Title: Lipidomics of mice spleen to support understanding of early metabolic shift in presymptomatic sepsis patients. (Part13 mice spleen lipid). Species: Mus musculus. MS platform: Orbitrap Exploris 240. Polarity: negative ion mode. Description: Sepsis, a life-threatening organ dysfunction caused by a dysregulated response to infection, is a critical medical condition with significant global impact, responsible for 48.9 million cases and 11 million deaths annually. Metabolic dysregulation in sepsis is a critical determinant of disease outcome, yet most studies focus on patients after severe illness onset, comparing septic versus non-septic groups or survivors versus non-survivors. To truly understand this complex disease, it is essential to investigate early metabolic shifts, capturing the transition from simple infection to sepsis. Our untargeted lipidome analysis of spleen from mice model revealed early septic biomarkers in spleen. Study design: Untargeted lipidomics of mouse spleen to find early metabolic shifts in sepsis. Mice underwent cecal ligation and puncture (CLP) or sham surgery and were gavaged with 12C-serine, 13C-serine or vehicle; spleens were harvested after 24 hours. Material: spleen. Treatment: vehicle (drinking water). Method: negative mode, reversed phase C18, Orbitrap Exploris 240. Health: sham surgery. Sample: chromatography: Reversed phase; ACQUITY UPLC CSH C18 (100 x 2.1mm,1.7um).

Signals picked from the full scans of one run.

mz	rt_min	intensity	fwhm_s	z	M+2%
1139.154	9.92	3.0e5	10	-	-
1140.155	9.93	3.5e5	10	1	58
967.109	9.93	3.0e5	13	1	-
976.132	9.95	1.8e5	10	-	-
1088.160	9.95	1.7e5	7	1	96
736.528	9.96	4.0e5	13	1	13
793.554	9.96	3.7e5	22	-	-
947.178	9.96	2.1e5	15	1	64
724.309	9.96	1.7e5	9	1	97
255.822	10.00	2.1e5	32	-	-
257.819	10.00	2.1e5	16	-	-
207.837	10.04	4.4e5	35	-	-
205.840	10.04	4.3e5	34	-	-
217.866	10.04	2.4e5	36	-	-
219.845	10.05	8.1e5	34	-	-
492.109	10.06	1.6e5	33	-	-
1019.181	10.07	4.5e5	10	1	-
1082.119	10.07	2.3e5	11	1	91
1046.200	10.07	1.7e5	10	1	88
748.528	10.08	8.0e5	11	1	-
1021.184	10.08	6.0e5	11	1	53
1097.199	10.08	3.0e5	11	1	88
766.539	10.09	3.0e5	11	-	-
983.205	10.10	4.7e5	13	1	91
743.139	10.11	6.2e5	10	1	50
817.158	10.14	2.4e5	11	-	-
1053.166	10.14	2.3e5	15	1	-
847.582	10.14	1.6e5	13	1	-
595.101	10.15	5.5e5	10	1	40
772.594	10.15	2.6e5	10	1	-
818.158	10.15	2.1e5	8	1	-
608.526	10.15	2.0e5	10	1	-
838.599	10.15	1.9e5	10	1	-
803.105	10.16	9.7e5	10	1	70
1079.188	10.16	5.5e5	10	1	96
1072.094	10.16	5.0e5	11	1	-
724.528	10.16	4.6e5	12	1	-
1028.536	10.16	3.4e5	13	-	-
1013.204	10.16	2.0e5	10	-	-
1090.060	10.16	1.6e5	10	-	-
792.574	10.16	1.6e5	7	-	-
1007.165	10.17	9.3e5	10	1	82
1100.088	10.17	4.6e5	10	1	110
1029.194	10.17	4.5e5	6	1	53
1003.170	10.17	4.5e5	9	1	49
1001.172	10.17	3.6e5	9	-	-
1138.063	10.17	3.2e5	11	1	66
1127.167	10.17	2.5e5	10	1	88
1011.203	10.17	2.3e5	8	-	-
921.150	10.17	2.1e5	8	1	71
898.578	10.18	1.1e6	12	1	17
1036.117	10.18	4.5e5	8	1	100
1002.172	10.18	3.8e5	9	-	-
820.562	10.18	3.5e5	12	1	45
1092.059	10.18	2.9e5	10	1	71
1136.065	10.18	2.3e5	12	1	-
882.553	10.18	2.0e5	11	-	-
1091.062	10.18	2.0e5	11	-	-
960.549	10.19	6.0e5	11	1	20
1012.209	10.19	2.3e5	8	-	-
1074.093	10.20	5.3e5	12	1	56
966.565	10.20	2.8e5	12	1	16
1029.539	10.21	1.9e5	11	-	-
341.049	10.22	2.7e5	36	-	-
784.511	10.22	1.8e5	17	1	-
856.606	10.28	8.5e5	19	1	18
953.121	10.28	4.8e5	12	1	90
1139.153	10.28	3.9e5	9	1	92
935.110	10.29	2.0e5	17	-	-
1188.135	10.29	2.0e5	10	1	67
215.868	10.30	3.6e5	38	-	-
1198.029	10.30	3.4e5	8	1	72
750.325	10.30	2.6e5	7	1	86
1088.159	10.30	2.5e5	7	1	83
1206.060	10.30	1.9e5	10	1	-
263.889	10.30	1.8e5	32	-	-
221.842	10.31	5.7e5	36	-	-
1208.059	10.31	2.9e5	9	1	58
261.892	10.31	2.6e5	35	-	-
1196.031	10.31	2.3e5	9	1	-
1063.136	10.31	2.0e5	11	1	60
1061.138	10.31	1.6e5	10	1	-
1187.134	10.32	2.0e5	10	-	-
928.079	10.37	8.8e5	5	1	47
918.052	10.37	2.2e5	5	1	71
440.889	10.37	1.9e5	38	-	-
916.053	10.37	1.8e5	5	1	-
917.185	10.38	8.9e5	7	1	68
926.080	10.38	7.0e5	6	1	-
936.110	10.38	6.4e5	7	1	79
774.544	10.38	1.7e5	16	-	-
372.901	10.38	1.7e5	37	-	-
736.528	10.39	8.5e5	10	1	-
988.045	10.39	4.3e5	5	1	63
1006.123	10.39	3.9e5	7	1	76
986.046	10.39	3.6e5	5	1	-
818.569	10.39	1.6e5	8	1	-
903.152	10.40	5.6e5	7	1	55
996.085	10.40	3.7e5	6	1	105
922.079	10.40	3.4e5	5	1	109
977.158	10.40	3.4e5	7	1	81
971.204	10.41	1.7e5	6	1	-
933.109	10.42	2.4e5	7	1	-
943.184	10.42	2.3e5	8	1	97
995.079	10.42	1.6e5	6	-	-
1022.202	10.43	3.6e5	6	-	-
1113.150	10.43	1.8e5	7	-	-
1085.127	10.44	9.9e5	9	1	104
1142.084	10.44	4.9e5	11	-	-
932.107	10.44	2.2e5	8	-	-
970.196	10.44	2.2e5	8	-	-
985.204	10.44	2.2e5	8	-	-
1169.117	10.44	1.9e5	18	-	-
1103.117	10.44	1.7e5	5	-	-
1134.130	10.44	1.6e5	6	-	-
908.208	10.45	1.4e6	8	1	50
762.567	10.45	5.5e5	10	1	-
729.106	10.45	3.8e5	9	-	-
789.612	10.45	3.1e5	8	-	-
507.121	10.45	2.9e5	6	1	-
791.143	10.45	2.5e5	7	-	-
890.196	10.45	2.4e5	10	-	-
1129.111	10.45	2.3e5	25	-	-
861.183	10.45	1.8e5	8	-	-
789.143	10.46	4.4e5	10	-	-
877.139	10.46	2.3e5	8	1	55
1070.145	10.46	2.3e5	12	1	79
891.191	10.46	2.3e5	12	-	-
889.195	10.46	2.2e5	12	-	-
463.114	10.46	1.7e5	6	-	-
461.116	10.47	5.8e5	8	-	-
1121.135	10.47	3.6e5	20	1	-
462.116	10.47	3.2e5	8	-	-
912.467	10.47	2.7e5	12	1	-
1112.147	10.47	2.4e5	9	-	-
1094.441	10.47	2.4e5	14	-	-
1033.473	10.47	2.2e5	13	-	-
1090.126	10.47	1.9e5	7	-	-
1044.179	10.47	1.8e5	11	-	-
1162.428	10.47	1.7e5	14	-	-
672.100	10.47	1.6e5	6	-	-
728.108	10.48	5.5e5	10	-	-
1146.198	10.48	3.0e5	16	1	-
730.105	10.48	1.9e5	8	-	-
727.107	10.50	7.2e5	8	-	-
1164.123	10.50	5.5e5	18	-	-
864.506	10.50	3.9e5	12	1	-
880.519	10.50	3.2e5	10	-	-
1011.199	10.50	3.2e5	9	-	-
1034.245	10.50	2.8e5	6	-	-
970.500	10.50	2.2e5	10	1	-
1046.239	10.51	1.2e6	12	-	-
1021.218	10.51	9.4e5	12	1	-
203.087	10.51	9.0e5	10	-	-
902.513	10.51	7.1e5	12	-	-
1101.213	10.51	5.3e5	17	1	-
1032.469	10.51	4.0e5	12	-	-
1138.246	10.51	4.0e5	12	-	-
1129.173	10.51	3.4e5	23	-	-
790.144	10.51	2.7e5	10	-	-
1061.230	10.51	2.7e5	10	1	-
1059.230	10.51	2.5e5	12	-	-
980.458	10.51	2.1e5	9	-	-
892.482	10.51	2.0e5	12	1	-
768.500	10.51	1.7e5	9	-	-
1095.443	10.51	1.7e5	10	-	-
256.817	10.51	1.6e5	8	-	-
824.497	10.52	5.9e5	12	1	-
1026.393	10.52	5.6e5	8	1	53
203.074	10.52	4.8e5	7	-	-
1175.152	10.52	4.1e5	15	-	-
1026.444	10.52	3.9e5	12	1	-
1145.199	10.52	3.5e5	14	-	-
1177.152	10.52	3.3e5	12	1	-
390.095	10.52	2.7e5	10	-	-
919.495	10.52	2.3e5	9	-	-
1100.459	10.52	2.3e5	10	-	-
256.567	10.52	1.6e5	10	-	-
298.047	10.53	4.7e5	10	-	-
299.044	10.53	4.1e5	8	-	-
1131.118	10.53	3.3e5	5	-	-
850.500	10.53	3.2e5	12	-	-
729.177	10.53	2.8e5	10	1	-
886.479	10.53	2.6e5	11	-	-
1043.177	10.53	2.3e5	10	-	-
918.486	10.53	2.2e5	10	-	-
911.462	10.53	2.2e5	12	-	-
881.522	10.53	2.1e5	12	-	-
1063.167	10.53	1.7e5	10	-	-
256.317	10.53	1.6e5	9	-	-
964.484	10.54	8.8e5	13	1	21
804.195	10.54	1.9e5	9	-	-
1087.248	10.54	1.6e5	9	-	-
225.025	10.55	1.2e6	10	-	-
1054.247	10.55	8.5e5	12	1	-
1025.394	10.55	5.9e5	8	-	-
1176.151	10.55	3.3e5	16	-	-
1060.232	10.55	3.3e5	10	-	-
1026.107	10.55	3.3e5	10	-	-
951.143	10.55	2.3e5	9	1	-
